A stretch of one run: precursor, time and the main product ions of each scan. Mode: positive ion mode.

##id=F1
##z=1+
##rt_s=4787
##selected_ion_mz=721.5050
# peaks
697.3316[4]
550.7859[5]
420.8644[6]
341.1975[5]
328.9631[4]
268.3282[5]
204.9695[5]
197.0765[5]
185.0764[11]
184.0727[100]
158.1488[5]
123.0420[5]
106.8492[6]
98.0855[5]

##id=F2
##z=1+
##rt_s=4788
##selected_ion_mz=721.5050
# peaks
712.1075[60]
703.6505[59]
703.0195[100]
680.1768[27]
677.5999[29]
675.3208[30]
663.5835[65]
662.6689[54]
661.4554[47]
660.4707[79]
647.3920[83]
639.1449[29]
633.5066[55]
598.4365[28]
595.4404[30]
591.6808[51]
580.6097[31]
577.5086[29]
537.5098[42]
533.6309[67]
521.5343[30]
495.3175[51]
447.4509[27]
443.1828[32]
439.3739[36]
419.2640[32]
332.2583[41]
184.0668[44]

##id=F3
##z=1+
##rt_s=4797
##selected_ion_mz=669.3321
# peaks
652.5195[33]
651.7872[62]
650.8265[75]
635.4468[15]
633.4516[17]
625.5853[27]
624.6575[17]
611.7335[47]
610.9299[67]
609.6520[28]
581.4917[38]
577.6649[18]
571.6480[32]
564.7719[18]
538.5386[17]
537.2018[16]
515.2947[20]
499.0438[19]
474.9692[23]
466.5363[14]
441.3575[21]
439.2870[33]
397.4188[18]
383.1531[17]
373.3541[19]
319.1882[15]
295.3040[20]
283.2757[100]

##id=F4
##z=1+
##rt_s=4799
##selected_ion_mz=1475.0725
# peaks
1475.0868[22]
1457.0239[12]
1427.6711[13]
1417.6387[13]
1221.0493[13]
900.5842[72]
899.5891[100]
898.6083[23]
897.5752[34]
882.4821[14]
881.5715[47]
880.6344[12]
878.5387[23]
877.5797[35]
876.6699[24]
875.6499[25]
874.5255[18]
873.5791[25]
872.5873[79]
871.5653[53]
853.4388[31]
851.5145[21]
850.5096[55]
849.5903[32]
626.7156[17]
625.7153[17]
603.6160[19]
576.6061[17]

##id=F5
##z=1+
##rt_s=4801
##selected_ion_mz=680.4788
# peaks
663.5436[78]
662.7014[52]
644.5793[17]
624.4452[100]
622.4252[41]
621.5353[11]
620.6138[28]
619.7251[42]
597.1985[10]
595.3949[15]
583.5269[12]
548.4312[9]
542.3746[16]
535.2722[13]
532.4677[13]
516.5356[9]
511.1417[9]
507.1568[8]
492.8602[11]
460.1013[18]
447.2794[9]
441.2754[14]
413.2051[20]
396.2029[21]
393.2710[15]
348.0941[14]
330.2676[10]
325.3571[19]

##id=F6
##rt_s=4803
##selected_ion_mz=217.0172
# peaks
199.0667[100]
185.1761[4]
175.0441[15]
173.0094[37]
171.8877[3]
163.1019[13]
157.9507[13]
155.1393[72]
133.0270[13]
123.0972[8]
111.0414[11]

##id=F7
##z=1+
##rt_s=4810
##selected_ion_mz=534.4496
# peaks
526.0493[10]
517.4176[47]
516.4808[100]
499.3853[15]
498.2522[9]
493.9256[8]
490.5486[9]
489.4351[9]
488.3691[9]
481.3669[8]
477.1863[7]
476.2213[27]
474.8979[14]
474.0434[33]
471.3736[12]
460.3771[9]
456.4547[8]
449.2052[19]
446.4228[17]
440.3858[9]
434.2823[6]
420.7390[10]
388.3676[8]
386.4615[7]
347.2991[12]
341.2845[7]
312.1460[13]
305.2236[15]

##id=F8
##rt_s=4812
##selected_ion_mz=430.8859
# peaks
413.2670[4]
412.3337[3]
343.0988[4]
320.9351[100]
319.9613[3]
318.9173[49]
311.3121[8]
210.9857[4]
208.9768[9]

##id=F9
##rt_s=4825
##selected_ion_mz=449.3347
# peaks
412.3771[54]
255.1703[60]
228.8706[54]
217.9001[41]
194.8669[52]
185.1610[48]
156.1422[57]
150.0255[66]
149.0230[100]
109.1008[52]

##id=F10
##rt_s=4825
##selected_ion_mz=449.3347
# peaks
440.4679[11]
432.3545[22]
431.3947[100]
413.2707[15]
408.4949[6]
405.3905[14]
392.4433[6]
391.3077[18]
389.0117[35]
375.4278[11]
367.1079[5]
364.0217[5]
347.1106[8]
341.3360[9]
333.2523[4]
311.2608[6]
309.1871[20]
307.1836[8]
305.3756[11]
291.2470[10]
290.2420[23]
289.2580[13]
272.9850[5]
195.1940[6]
179.0769[14]
143.1674[5]
142.1138[12]
139.0846[5]

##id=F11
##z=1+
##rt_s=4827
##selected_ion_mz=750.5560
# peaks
733.5948[8]
732.6385[44]
731.7972[13]
719.4994[7]
714.1259[11]
707.4918[100]
705.8490[10]
692.9646[5]
691.9021[6]
690.5912[27]
671.6458[5]
663.5889[5]
661.8856[7]
656.1580[8]
652.5646[26]
609.5890[30]
589.4822[6]
560.5251[7]
533.3106[6]
465.3904[6]
437.3877[5]
390.3022[48]
387.2928[8]
386.2345[12]
366.4113[10]
365.2904[14]
364.3044[29]
361.3951[9]

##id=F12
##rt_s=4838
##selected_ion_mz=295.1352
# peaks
278.1136[13]
277.2184[100]
276.2494[7]
267.2351[8]
263.2163[5]
259.2760[12]
253.1530[5]
252.1041[5]
249.2199[9]
239.1764[4]
237.2397[13]
236.1208[5]
235.1069[25]
233.0619[9]
231.2747[4]
221.1381[11]
217.1911[3]
209.1448[5]
207.1817[12]
181.1732[5]
179.0767[8]
177.1151[3]
161.1909[6]
159.0712[4]
155.1417[4]
149.1194[5]
137.1364[9]
121.0985[5]

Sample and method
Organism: Mus musculus
Mass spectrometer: LTQ Orbitrap Velos
Extract: MPLEx chloroform/methanol, lipid phase
Method: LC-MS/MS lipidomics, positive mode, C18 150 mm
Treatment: wild-type West Nile virus
Time: 2 days
Strain: C57BL/6J
Material: brain cortex
Dataset: Mouse cortex lipidome response to West Nile Virus
